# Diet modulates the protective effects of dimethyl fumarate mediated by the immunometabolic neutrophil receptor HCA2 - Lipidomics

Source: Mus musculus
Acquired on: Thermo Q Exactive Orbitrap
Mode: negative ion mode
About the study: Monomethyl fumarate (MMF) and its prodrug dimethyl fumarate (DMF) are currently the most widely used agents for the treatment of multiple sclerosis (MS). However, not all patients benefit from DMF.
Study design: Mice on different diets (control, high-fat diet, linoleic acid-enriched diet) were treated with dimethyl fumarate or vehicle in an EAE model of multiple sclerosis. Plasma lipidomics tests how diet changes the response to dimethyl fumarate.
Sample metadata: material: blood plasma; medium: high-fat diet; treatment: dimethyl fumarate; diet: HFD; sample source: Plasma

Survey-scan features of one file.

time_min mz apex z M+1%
11.77 2477.7914 1.6e5 1 109
11.77 1631.2072 1.6e5 - -
11.77 2614.7682 1.3e5 - -
11.77 1906.1302 1.3e5 1 123
11.77 2708.7704 1.2e5 1 88
11.77 1724.2002 1.2e5 - -
11.77 1932.1384 1.0e5 - -
11.84 841.6467 7.4e5 1 53
11.84 1610.1509 5.0e5 1 121
11.84 1896.1759 3.3e5 1 108
11.84 1586.1517 3.2e5 1 124
11.84 846.5783 2.7e5 - -
11.84 1070.5269 2.5e5 1 49
11.84 1162.5149 1.8e5 - -
11.84 1683.1997 9.6e4 - -
11.84 1108.5413 8.8e4 - -
11.84 874.6065 7.7e4 - -
11.84 1033.5720 7.3e4 - -
11.84 1915.1595 6.5e4 - -
11.90 1152.5599 3.9e5 - -
11.90 1804.1873 3.7e5 1 81
11.90 910.5205 3.4e5 1 50
11.90 1964.1638 1.7e5 1 117
11.90 1873.1814 1.7e5 - -
11.90 1988.1641 1.6e5 - -
11.90 1651.2116 1.3e5 1 82
11.90 1779.1766 1.2e5 1 69
11.90 1600.1917 1.1e5 - -
11.90 1752.1787 1.1e5 - -
11.90 1006.5535 1.1e5 - -
11.90 1820.1620 9.5e4 - -
11.90 2032.1510 9.4e4 - -
11.90 939.6141 8.5e4 - -
11.95 1060.5718 6.6e5 1 54
11.95 704.5617 5.8e5 1 44
11.95 852.5756 2.9e5 1 56
11.95 1602.2054 2.7e5 1 69
11.95 906.5854 2.6e5 1 52
11.95 1626.2073 1.7e5 1 105
11.95 974.5727 1.4e5 - -
